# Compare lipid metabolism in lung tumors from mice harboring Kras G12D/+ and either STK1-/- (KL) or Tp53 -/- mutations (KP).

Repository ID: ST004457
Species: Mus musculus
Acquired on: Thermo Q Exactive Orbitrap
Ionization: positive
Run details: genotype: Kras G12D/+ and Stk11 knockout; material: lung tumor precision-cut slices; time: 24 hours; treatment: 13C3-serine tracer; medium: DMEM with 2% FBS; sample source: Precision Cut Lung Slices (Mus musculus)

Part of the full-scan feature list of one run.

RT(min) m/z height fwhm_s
1.64 722.486 5.9e5 9
1.64 548.610 3.2e6 10
1.64 550.607 2.1e6 11
1.64 608.566 1.7e6 11
1.64 552.604 1.0e6 11
1.64 544.616 7.9e5 12
1.64 574.652 6.4e5 14
1.65 398.779 1.6e6 16
1.65 456.738 1.5e6 14
1.65 572.655 1.0e6 14
1.65 610.563 1.0e6 10
1.66 454.741 2.0e6 15
1.66 512.699 1.2e6 14
1.66 336.826 1.1e6 17
1.66 570.658 9.8e5 12
1.66 662.530 7.0e5 8
1.66 516.693 6.7e5 10
1.66 656.655 6.4e5 13
1.67 338.050 1.5e6 32
1.67 594.702 1.3e6 14
1.67 596.699 1.2e6 16
1.67 458.735 6.9e5 12
1.67 340.820 6.5e5 18
1.67 628.616 6.3e5 11
1.68 476.788 1.4e6 17
1.68 338.823 1.4e6 20
1.68 676.705 1.2e6 15
1.68 654.658 9.7e5 14
1.68 652.661 8.5e5 13
1.68 540.738 6.5e5 15
1.68 714.614 6.1e5 10
1.69 478.785 2.7e6 18
1.69 396.782 2.4e6 18
1.69 280.865 2.4e6 19
1.69 278.868 2.3e6 20
1.69 360.871 1.9e6 20
1.69 536.744 1.8e6 16
1.69 480.782 1.6e6 16
1.69 394.785 1.4e6 15
1.69 514.696 1.3e6 14
